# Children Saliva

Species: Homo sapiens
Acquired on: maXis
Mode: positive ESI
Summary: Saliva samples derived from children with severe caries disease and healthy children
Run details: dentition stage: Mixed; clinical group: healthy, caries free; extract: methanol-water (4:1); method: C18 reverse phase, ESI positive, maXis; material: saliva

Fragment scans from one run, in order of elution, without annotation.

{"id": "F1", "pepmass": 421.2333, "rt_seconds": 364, "x": [421.2366, 419.2545, 417.2412, 385.2805, 355.2120, 341.2088, 335.1763, 321.1407, 302.2444, 292.3076, 291.9914, 283.1455, 243.0474, 203.0432, 184.0737, 162.0949, 113.0723], "ab": [1000, 144, 144, 148, 166, 133, 139, 367, 122, 164, 117, 177, 38, 184, 128, 252, 184]}

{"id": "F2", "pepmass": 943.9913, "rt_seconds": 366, "x": [943.9921, 938.9210, 925.4065, 914.9647, 910.2645, 903.2083, 864.3030, 827.2626, 813.2498, 796.1580, 760.8807, 721.4791, 707.8923, 689.0372, 686.4249, 663.0420, 659.0295, 654.0472, 598.2064, 588.0211, 535.3823, 515.9223, 483.8921, 447.3083, 359.1439, 276.2118], "ab": [1000, 58, 43, 101, 159, 198, 147, 171, 190, 291, 217, 283, 236, 205, 186, 93, 260, 109, 186, 225, 205, 190, 116, 213, 171, 283]}

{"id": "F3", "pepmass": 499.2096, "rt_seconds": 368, "x": [499.2125, 496.5529, 496.1356, 477.2686, 441.3181, 438.2476, 436.8725, 416.1080, 379.1937, 365.9558, 351.2101, 333.7770, 333.0205, 331.0192, 330.9813, 330.2229, 320.1656, 313.2026, 302.0710, 293.2089, 282.2095, 261.9456, 228.1205, 226.1013, 223.1282, 221.1203, 187.0205, 102.0864], "ab": [1000, 66, 57, 74, 79, 111, 76, 50, 56, 66, 79, 40, 106, 410, 46, 81, 98, 53, 45, 82, 51, 89, 152, 52, 83, 57, 92, 83]}

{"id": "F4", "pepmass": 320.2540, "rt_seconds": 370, "x": [320.2531, 297.0453, 275.9053, 225.0847, 221.1110, 163.1078, 105.0721], "ab": [1000, 187, 163, 279, 347, 289, 275]}

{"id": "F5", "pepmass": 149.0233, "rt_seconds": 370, "x": [149.0248, 130.0067], "ab": [1000, 180]}

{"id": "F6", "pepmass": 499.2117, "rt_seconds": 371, "x": [499.2051, 496.3344, 487.2580, 333.0161, 332.0323, 331.9969, 331.0163, 307.0392, 301.2094, 301.1510, 299.1771, 267.2242, 263.1092, 254.0252, 253.2507, 248.0746, 225.0103, 223.1311, 216.0457, 205.0382, 193.0082, 189.0512, 188.0184, 187.0242, 167.1393, 149.9946, 145.0078, 126.9986], "ab": [1000, 46, 46, 74, 88, 43, 373, 38, 44, 60, 64, 53, 50, 49, 89, 43, 46, 54, 33, 56, 65, 82, 51, 204, 47, 71, 42, 79]}

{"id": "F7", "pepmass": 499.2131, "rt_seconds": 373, "x": [499.2089, 497.3045, 483.3720, 482.3529, 478.2705, 462.1108, 457.2796, 456.1293, 444.1844, 424.2440, 423.3686, 418.0978, 405.1832, 371.2319, 369.8115, 332.0297, 331.0217, 317.1725, 316.1906, 302.1383, 292.1192, 290.8506, 257.1405, 245.1531, 241.9106, 217.1551, 172.9908, 167.0713], "ab": [1000, 193, 195, 83, 155, 87, 96, 158, 120, 195, 92, 72, 134, 118, 190, 112, 411, 146, 199, 88, 140, 193, 381, 153, 149, 105, 239, 127]}

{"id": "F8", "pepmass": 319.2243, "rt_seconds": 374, "x": [319.2275, 316.1867, 307.8127, 298.1636, 275.1457, 259.1581, 257.1457, 243.1277, 239.1295, 164.7982, 109.0985], "ab": [1000, 116, 175, 184, 239, 201, 107, 123, 311, 48, 164]}

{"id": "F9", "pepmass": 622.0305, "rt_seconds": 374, "x": [622.0282, 620.3430, 619.3823, 605.0506, 595.2369, 576.2033, 540.0077, 476.0202, 469.4037, 457.9656, 456.9912, 423.2311, 415.9659, 409.1186, 373.9518, 351.9548, 325.0512, 317.1886, 311.9525, 309.9846, 290.9291, 287.9532, 267.9467, 248.9256, 245.9373, 223.9743, 186.9612, 149.0942], "ab": [1000, 111, 33, 31, 28, 32, 98, 36, 34, 43, 29, 41, 39, 33, 29, 68, 29, 33, 41, 37, 49, 61, 37, 31, 46, 29, 42, 35]}

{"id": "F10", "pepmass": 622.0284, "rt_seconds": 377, "x": [622.0262, 620.3445, 595.8602, 580.6663, 579.0090, 578.0234, 577.1008, 560.0428, 540.0023, 475.9924, 456.0036, 434.9973, 429.1668, 373.9682, 369.2779, 351.1815, 349.9573, 333.9467, 331.7995, 290.9266, 287.9431, 274.9290, 269.9308, 254.9228, 251.9267, 247.9080, 245.9380, 206.9661], "ab": [1000, 118, 62, 91, 50, 53, 61, 43, 82, 94, 44, 59, 49, 49, 44, 64, 59, 104, 55, 52, 64, 50, 74, 50, 66, 43, 47, 66]}

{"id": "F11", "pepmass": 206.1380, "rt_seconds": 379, "x": [188.1237, 148.0849], "ab": [1000, 389]}

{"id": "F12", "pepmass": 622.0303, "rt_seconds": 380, "x": [622.0312, 619.4673, 592.3473, 583.4514, 564.1569, 562.3532, 540.0306, 485.2725, 414.9653, 397.2490, 393.9607, 385.1215, 362.1741, 360.1885, 347.2098, 339.2930, 334.2763, 334.0353, 331.9617, 319.2285, 292.2245, 290.9134, 229.9179, 225.9277, 206.0646, 205.9623, 171.1330, 163.1099], "ab": [1000, 68, 57, 50, 34, 41, 46, 34, 42, 35, 38, 35, 38, 39, 52, 45, 38, 34, 46, 116, 39, 38, 67, 52, 42, 38, 65, 46]}

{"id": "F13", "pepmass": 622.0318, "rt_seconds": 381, "x": [622.0281, 570.4854, 546.1142, 540.9950, 540.0167, 527.3276, 457.9854, 453.1448, 434.0143, 393.9742, 341.2073, 334.9984, 332.9289, 331.9699, 323.2542, 320.2288, 309.9486, 289.9727, 287.9494, 287.7817, 285.9771, 276.1585, 269.9297, 268.9460, 255.0071, 250.9211, 248.9139, 182.0546], "ab": [1000, 59, 54, 50, 59, 47, 85, 46, 57, 74, 67, 44, 50, 44, 134, 60, 48, 49, 44, 50, 65, 55, 46, 61, 48, 53, 46, 48]}

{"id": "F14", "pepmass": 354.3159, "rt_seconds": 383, "x": [337.2666, 332.3024, 331.3065, 319.1757, 314.0184, 312.2807, 305.2345, 295.2903, 295.1992, 295.1328, 294.2100, 291.0965, 285.9043, 279.2320, 249.1841, 207.0613, 197.1784, 181.1521, 152.0287, 117.0694], "ab": [696, 234, 495, 424, 60, 435, 332, 370, 239, 136, 375, 348, 277, 462, 495, 413, 397, 92, 294, 1000]}

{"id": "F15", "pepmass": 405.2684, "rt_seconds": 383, "x": [405.2653, 403.1688, 388.2593, 387.2544, 382.1433, 363.2527, 349.2329, 347.2164, 328.2795, 289.1863, 241.2159, 218.1568, 183.0468, 173.0647, 165.0580, 147.0484, 139.0014, 129.0384, 127.0207, 123.1206, 123.0186, 120.9946, 106.0097, 105.0009, 97.0635, 95.0467, 95.0328, 85.0921], "ab": [598, 124, 718, 1000, 135, 158, 124, 142, 117, 133, 244, 118, 801, 126, 137, 472, 171, 516, 364, 200, 178, 293, 151, 168, 925, 124, 133, 133]}

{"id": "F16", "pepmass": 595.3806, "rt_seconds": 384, "x": [595.3887, 592.8755, 592.4007, 592.2349, 557.3434, 541.2836, 537.1500, 509.2738, 461.9676, 444.0778, 433.7034, 421.7815, 373.2034, 368.2987, 365.1235, 363.7451, 333.0364, 327.1957, 325.1025, 323.2512, 312.9926, 293.2091, 251.1295, 245.1251, 233.0771, 218.0785, 187.0388, 115.1074], "ab": [1000, 61, 42, 53, 51, 51, 49, 33, 62, 44, 47, 68, 51, 37, 45, 53, 45, 93, 69, 44, 68, 42, 56, 61, 63, 43, 58, 67]}

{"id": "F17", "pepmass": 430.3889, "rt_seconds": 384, "x": [430.3931, 428.2668, 427.2377, 423.3295, 415.0190, 411.2729, 409.1427, 395.1749, 388.4062, 387.2120, 365.2033, 330.9895, 327.2040, 320.0582, 312.2980, 311.2946, 225.1133, 205.0837, 194.9964, 187.0361, 186.0264, 185.0707, 111.1150], "ab": [940, 107, 89, 56, 78, 120, 46, 92, 59, 74, 79, 70, 46, 123, 210, 1000, 66, 79, 116, 139, 63, 127, 134]}

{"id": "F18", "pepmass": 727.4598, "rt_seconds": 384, "x": [727.4656, 724.5012, 723.5022, 708.1682, 654.2579, 641.3623, 631.1782, 612.2751, 601.3246, 561.2823, 496.2069, 492.9780, 472.1052, 459.2635, 431.2472, 430.2539, 427.2504, 423.4256, 423.2786, 376.2432, 375.1936, 346.9469, 304.2292, 241.0620, 234.0146, 231.1353, 207.0994, 187.0373], "ab": [1000, 85, 53, 65, 74, 56, 82, 66, 81, 63, 98, 66, 91, 87, 133, 70, 352, 60, 63, 57, 117, 91, 128, 87, 106, 87, 85, 104]}

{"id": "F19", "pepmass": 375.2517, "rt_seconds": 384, "x": [375.2546, 356.2906, 337.2791, 319.2260, 298.3474, 293.1090, 274.0880, 207.0999, 124.1156, 105.0004], "ab": [1000, 76, 58, 135, 81, 120, 84, 140, 96, 116]}

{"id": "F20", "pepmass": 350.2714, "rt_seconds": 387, "x": [348.2130, 331.0609, 325.8691, 317.0429, 310.2818, 308.0421, 307.2208, 306.2299, 305.2105, 293.2165, 269.2302, 267.1637, 258.0236, 251.1622, 241.2149, 195.0436, 183.0332, 165.0130, 148.0125, 147.0126, 137.0208, 119.0164, 93.0044], "ab": [214, 253, 261, 198, 265, 105, 265, 195, 1000, 393, 276, 171, 269, 171, 241, 296, 296, 700, 377, 529, 284, 393, 370]}

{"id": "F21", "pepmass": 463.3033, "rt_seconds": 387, "x": [463.3006, 458.1410, 456.0075, 440.1542, 417.1713, 416.1193, 401.7760, 395.2728, 378.1963, 346.1948, 327.1911, 281.8769, 277.1724, 257.2142, 243.1169, 213.9357, 190.0121, 188.1259, 186.0820, 183.1015, 137.0963], "ab": [1000, 65, 78, 138, 45, 102, 60, 78, 47, 111, 120, 89, 117, 64, 95, 92, 74, 134, 110, 116, 111]}

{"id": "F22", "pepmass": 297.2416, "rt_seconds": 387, "x": [297.2391, 295.1960, 291.9313, 281.0532, 280.2317, 279.2296, 257.2413, 254.2740, 245.2364, 237.1528, 235.2831, 226.1326, 199.1672, 179.1789, 169.1304, 155.1430, 141.0876, 137.1377, 123.1149, 121.1034, 109.0987, 109.0628, 107.0877], "ab": [1000, 159, 341, 246, 515, 977, 405, 178, 155, 375, 193, 224, 436, 428, 352, 504, 610, 224, 428, 254, 212, 250, 379]}

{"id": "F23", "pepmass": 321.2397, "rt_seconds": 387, "x": [321.2367, 319.2287, 305.2094, 303.2873, 303.2321, 285.2192, 275.2443, 274.8469, 273.2682, 261.1864, 240.9893, 172.0865, 162.0068, 133.0849], "ab": [1000, 130, 84, 75, 42, 98, 39, 22, 91, 60, 73, 88, 93, 118]}

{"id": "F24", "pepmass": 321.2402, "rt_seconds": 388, "x": [321.2373, 319.3020, 319.2422, 319.1942, 305.1817, 304.1437, 303.2325, 292.8453, 279.1620, 277.2581, 276.9606, 263.1973, 258.0765, 243.0168, 213.8719, 211.2047, 209.8696, 161.1292], "ab": [1000, 26, 57, 26, 26, 13, 18, 16, 19, 7, 20, 13, 27, 24, 37, 36, 26, 42]}

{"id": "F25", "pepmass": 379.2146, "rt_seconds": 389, "x": [379.2152, 363.3124, 357.1839, 356.8383, 355.2119, 347.2497, 344.2346, 340.2467, 339.2557, 339.2177, 337.2241, 337.1808, 321.2415, 303.1865, 291.1935, 289.1740, 269.0709, 237.1120, 235.1307, 211.0272, 195.1205, 193.0159, 163.0651, 157.9882, 122.9914, 120.9956, 105.0014, 80.9570], "ab": [156, 123, 116, 104, 137, 213, 76, 101, 101, 140, 114, 140, 268, 120, 120, 157, 129, 118, 116, 414, 156, 1000, 112, 146, 135, 604, 184, 175]}

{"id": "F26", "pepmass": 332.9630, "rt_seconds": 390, "x": [332.9649, 331.2553, 331.2288, 329.8554, 322.9531, 314.2532, 308.2126, 299.3611, 290.2006, 250.9050, 237.0414, 233.8267, 230.1656, 225.0373, 223.1220, 167.9753, 166.9857, 165.9764], "ab": [737, 64, 94, 99, 102, 54, 76, 36, 52, 56, 29, 41, 47, 76, 123, 106, 1000, 194]}

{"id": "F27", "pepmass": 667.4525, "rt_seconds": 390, "x": [665.3152, 665.1021, 664.3272, 656.4286, 625.2294, 622.0296, 569.8560, 557.4185, 528.6287, 519.3114, 419.0019, 401.1751, 371.1602, 369.2042, 367.2093, 366.1997, 363.2433, 362.0519, 351.9570, 344.2288, 341.0987, 323.2575, 322.2445, 321.2492, 313.1820, 261.0602, 128.9974, 97.0643], "ab": [67, 58, 57, 75, 65, 59, 89, 56, 77, 80, 90, 94, 109, 1000, 117, 174, 75, 58, 70, 79, 74, 69, 101, 77, 63, 102, 98, 134]}

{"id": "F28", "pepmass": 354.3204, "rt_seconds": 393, "x": [349.3228, 337.2714, 335.3987, 335.2383, 332.3062, 331.3010, 323.2145, 313.2968, 295.1829, 294.2435, 275.2648, 265.2584, 251.2390, 147.0815, 117.0749, 100.0589, 97.0982], "ab": [768, 558, 863, 621, 621, 842, 463, 726, 147, 1000, 389, 863, 789, 695, 716, 758, 874]}

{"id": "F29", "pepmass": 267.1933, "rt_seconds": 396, "x": [267.1901, 250.2203, 245.8305, 239.1821, 227.2010, 226.8665, 208.0928, 189.1577, 186.1837, 151.0770, 123.1173, 109.0962, 97.0030], "ab": [1000, 52, 42, 35, 61, 60, 70, 61, 66, 73, 72, 15, 71]}

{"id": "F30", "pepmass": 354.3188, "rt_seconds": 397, "x": [354.3186, 352.7637, 352.3620, 352.2313, 352.1839, 351.1920, 338.3029, 336.8859, 334.3812, 332.3105, 331.2990, 330.0432, 313.2813, 295.2847, 289.9973, 279.1992, 235.1701, 226.0822, 175.9837, 167.1045, 166.1115], "ab": [505, 299, 368, 294, 172, 284, 201, 191, 162, 279, 1000, 78, 260, 529, 196, 284, 407, 323, 118, 353, 270]}

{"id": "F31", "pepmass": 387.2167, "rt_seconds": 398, "x": [387.2162, 385.2867, 383.3888, 369.1429, 364.8150, 355.0509, 344.0975, 339.1578, 331.2694, 330.1895, 329.1900, 326.2447, 325.3096, 301.1476, 298.1335, 297.2153, 296.2356, 291.1891, 260.1216, 225.0312, 221.1032, 219.0795, 219.0364, 201.1704, 200.0872, 185.0600, 169.2015, 160.0049], "ab": [1000, 428, 40, 35, 61, 98, 109, 53, 71, 100, 129, 70, 93, 81, 75, 100, 56, 64, 81, 65, 89, 129, 60, 126, 144, 66, 109, 93]}

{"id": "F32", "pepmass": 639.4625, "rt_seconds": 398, "x": [637.1008, 622.4741, 557.3021, 502.0529, 482.3242, 421.1699, 384.2364, 344.2211, 343.2187, 342.2151, 341.2110, 338.2183, 337.2076, 323.2069, 322.2466, 321.2370, 319.2325, 295.1760, 292.2445, 272.2065, 263.2466, 263.1936, 247.2081], "ab": [24, 25, 32, 44, 24, 31, 32, 44, 119, 156, 1000, 26, 26, 26, 43, 122, 26, 25, 28, 41, 21, 31, 35]}

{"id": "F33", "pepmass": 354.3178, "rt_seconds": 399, "x": [354.3164, 352.2736, 352.1854, 339.3290, 339.2990, 339.2312, 334.2055, 332.3033, 331.3058, 319.2727, 313.2856, 313.2116, 312.1793, 293.1314, 285.0058, 255.1706, 254.2806, 220.0103, 214.0011, 113.0762, 89.0248], "ab": [760, 170, 176, 80, 253, 122, 135, 830, 1000, 234, 176, 240, 54, 266, 237, 378, 147, 74, 346, 266, 282]}

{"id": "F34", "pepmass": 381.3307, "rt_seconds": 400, "x": [381.3268, 379.2670, 366.2742, 365.2873, 365.2081, 363.3564, 352.1473, 347.2894, 345.2677, 321.2386, 259.2365, 205.1163, 197.0750, 191.0719], "ab": [1000, 58, 86, 87, 71, 61, 60, 62, 74, 78, 70, 62, 61, 46]}

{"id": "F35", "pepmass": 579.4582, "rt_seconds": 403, "x": [546.0105, 532.1852, 521.1032, 519.2096, 429.1998, 380.9876, 364.3119, 343.8951, 337.1808, 331.1791, 324.1961, 323.2477, 323.2130, 322.2460, 321.2410, 320.2421, 319.2239, 317.2425, 291.2406, 281.2127, 265.2067, 263.0330, 238.9688, 236.9904, 224.9816, 216.9198, 193.0448, 145.1462], "ab": [169, 155, 139, 113, 118, 151, 120, 204, 153, 169, 224, 194, 148, 384, 1000, 215, 810, 141, 245, 139, 120, 137, 208, 169, 120, 185, 222, 164]}

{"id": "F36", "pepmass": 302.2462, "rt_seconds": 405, "x": [302.2450, 300.2826, 285.2228, 283.2668, 282.2821, 271.2322, 259.9044, 255.2568, 253.2232, 242.2418, 209.9329, 135.0061, 116.9986], "ab": [1000, 249, 118, 145, 122, 137, 139, 62, 212, 166, 170, 268, 357]}

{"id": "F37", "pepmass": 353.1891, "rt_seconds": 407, "x": [351.2593, 351.1823, 347.1931, 333.3176, 331.3049, 314.2884, 313.1621, 310.2042, 302.2608, 293.2477, 274.8653, 265.1402, 225.1229, 131.0883, 127.0174, 125.1313, 111.0640, 95.0166, 83.0985], "ab": [168, 209, 196, 263, 1000, 180, 149, 180, 335, 168, 187, 177, 171, 304, 370, 335, 190, 256, 339]}

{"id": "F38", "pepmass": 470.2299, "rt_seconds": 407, "x": [468.3077, 468.1654, 453.2766, 450.2812, 447.1508, 434.2734, 433.2978, 433.2551, 430.1167, 419.7254, 404.1396, 402.2266, 401.2380, 389.1211, 338.2064, 312.1653, 307.2522, 289.1865, 279.9483, 277.8822, 250.0250, 231.1019, 229.0815, 164.1075, 163.9775, 163.1107, 151.0913, 90.0943], "ab": [194, 121, 277, 229, 253, 65, 237, 280, 325, 156, 172, 99, 129, 54, 81, 118, 94, 140, 102, 97, 220, 175, 204, 229, 180, 1000, 132, 247]}

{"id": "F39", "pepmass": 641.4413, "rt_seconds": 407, "x": [639.4549, 572.9460, 543.0787, 435.2693, 401.2474, 397.1508, 386.9214, 361.3176, 345.2123, 345.1775, 344.1643, 343.1909, 343.1562, 341.2306, 341.1766, 339.1907, 336.1898, 322.2727, 322.2393, 322.0469, 321.2409, 321.1696, 319.2553, 282.1232, 258.9364, 242.8350, 219.1692, 207.0764], "ab": [87, 95, 95, 113, 92, 155, 76, 101, 141, 122, 120, 963, 116, 125, 106, 182, 113, 316, 118, 118, 1000, 99, 177, 111, 87, 89, 90, 132]}

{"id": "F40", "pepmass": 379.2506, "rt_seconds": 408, "x": [377.2973, 377.2613, 361.2411, 353.1958, 339.2289, 330.2840, 324.0019, 322.9202, 296.2740, 241.2077, 195.0463, 194.0583, 193.0530, 192.0348, 184.0713, 177.0191, 176.0515, 176.0285, 175.0423, 170.9943, 153.1561, 144.0468, 121.0316, 120.9993, 119.0166, 103.0198, 101.0586], "ab": [41, 74, 132, 24, 24, 34, 30, 32, 36, 37, 70, 40, 408, 83, 29, 29, 37, 35, 1000, 28, 42, 30, 60, 37, 25, 272, 43]}

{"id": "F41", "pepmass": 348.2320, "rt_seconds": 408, "x": [328.9784, 315.2655, 313.2574, 310.7773, 309.3127, 307.1859, 291.2019, 253.1612, 248.9403, 119.0837], "ab": [28, 168, 162, 47, 130, 96, 113, 128, 128, 1000]}

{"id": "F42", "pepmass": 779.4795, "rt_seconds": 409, "x": [651.4508, 596.3384, 573.3558, 565.5609, 565.4011, 518.3472, 508.2789, 507.2702, 452.1875, 443.2522, 424.3247, 422.1332, 417.2983, 405.2775, 402.2932, 402.2379, 401.2326, 400.2533, 399.2498, 399.2146, 382.2241, 364.1241, 361.1770, 329.1832, 304.9114, 213.0839, 189.9877, 185.0077], "ab": [43, 70, 57, 56, 49, 41, 82, 147, 41, 47, 55, 46, 60, 47, 63, 67, 1000, 48, 96, 187, 47, 46, 41, 87, 47, 47, 50, 54]}

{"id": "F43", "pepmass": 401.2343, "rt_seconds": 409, "x": [401.2350, 399.2143, 398.8238, 397.1954, 385.3336, 385.2577, 383.3151, 366.2849, 361.2399, 343.2101, 341.2243, 339.2886, 337.8342, 337.2603, 336.3217, 332.2099, 329.1790, 324.2261, 323.2193, 321.1796, 314.1738, 313.1952, 301.2497, 301.1363, 184.0718, 176.9767, 125.0283, 96.0538], "ab": [1000, 720, 77, 124, 118, 103, 103, 94, 77, 48, 97, 85, 104, 77, 113, 113, 165, 138, 115, 80, 74, 156, 130, 60, 101, 79, 156, 144]}

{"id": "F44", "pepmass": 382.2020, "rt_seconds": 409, "x": [382.2049, 380.2855, 341.2381, 339.1671, 324.1391, 299.1825, 297.0672, 271.1593, 264.8143, 227.0965, 213.0433, 193.0367, 183.1744, 173.1974, 139.0096, 107.9616, 101.0864, 100.9963], "ab": [1000, 323, 101, 196, 178, 194, 279, 146, 178, 223, 215, 273, 156, 66, 310, 56, 218, 223]}

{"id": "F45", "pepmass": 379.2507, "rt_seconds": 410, "x": [377.3289, 377.2230, 371.2263, 361.7156, 356.2229, 339.9793, 307.1876, 295.1224, 289.1832, 286.1866, 251.1034, 251.0507, 211.0596, 209.0711, 209.0501, 205.0369, 195.0296, 194.0535, 193.0526, 191.0333, 191.0087, 187.0417, 175.0398, 122.0133, 120.9927, 120.0788, 119.0165, 102.9840], "ab": [439, 176, 395, 122, 199, 196, 68, 274, 199, 122, 270, 267, 287, 236, 95, 247, 304, 243, 608, 344, 226, 203, 622, 199, 1000, 314, 443, 260]}

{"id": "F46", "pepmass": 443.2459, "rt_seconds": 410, "x": [443.2447, 441.2998, 425.2575, 424.2207, 419.1476, 403.0824, 401.2210, 399.2561, 386.2770, 386.2082, 385.1996, 382.1744, 378.2728, 377.2651, 365.2810, 341.2303, 292.1740, 275.0619, 269.2525, 232.0607, 231.0791, 228.9574, 222.9401, 211.0876, 199.0865, 198.1346, 174.0240, 150.8967], "ab": [1000, 16, 37, 42, 31, 22, 21, 22, 25, 74, 152, 40, 15, 32, 40, 16, 31, 26, 36, 30, 37, 22, 39, 18, 31, 22, 27, 21]}

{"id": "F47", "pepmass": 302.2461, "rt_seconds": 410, "x": [302.2438, 283.2729, 229.2250, 170.9607, 115.0382, 83.0841], "ab": [1000, 136, 121, 164, 283, 96]}

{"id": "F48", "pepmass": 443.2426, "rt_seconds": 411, "x": [443.2425, 441.3102, 441.2254, 404.1897, 402.2141, 390.3538, 390.3151, 386.2700, 386.1951, 385.2624, 385.2048, 349.0631, 339.1789, 328.1707, 287.1324, 233.1347, 203.0417, 176.9955, 121.1078], "ab": [1000, 45, 75, 67, 51, 38, 77, 54, 60, 95, 185, 79, 48, 62, 109, 88, 47, 71, 17]}

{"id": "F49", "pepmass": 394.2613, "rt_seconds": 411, "x": [394.2669, 378.2368, 377.2387, 375.2855, 354.2189, 325.2421, 313.1712, 307.1912, 297.1378, 209.1512, 209.0509, 207.0935, 193.0156, 192.0410, 191.1729, 191.0357, 187.1329, 179.1030, 175.0962, 139.0068, 138.9823, 120.9940, 119.0134, 113.1241, 106.0019, 102.9910], "ab": [326, 259, 499, 58, 129, 136, 110, 661, 107, 66, 437, 98, 39, 158, 126, 475, 90, 145, 106, 1000, 62, 434, 382, 112, 103, 90]}

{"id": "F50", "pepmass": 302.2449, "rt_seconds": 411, "x": [302.2485, 283.2255, 280.8493, 252.1077, 147.1123, 133.0481, 121.0624, 115.0384, 87.0464], "ab": [1000, 148, 191, 245, 202, 229, 175, 199, 385]}

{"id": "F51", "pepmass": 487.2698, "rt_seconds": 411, "x": [487.2674, 485.2871, 485.1200, 484.2232, 471.3061, 459.2448, 455.3544, 449.1926, 447.2217, 444.2283, 441.3475, 428.7150, 423.9454, 421.9726, 374.0927, 371.2293, 285.1667, 277.1403, 248.2061, 189.1180, 181.1066, 179.1086, 167.0158, 134.1065, 133.1003, 130.0929], "ab": [1000, 116, 110, 60, 50, 53, 50, 48, 49, 55, 68, 30, 67, 50, 70, 17, 38, 52, 100, 79, 43, 224, 56, 70, 133, 96]}
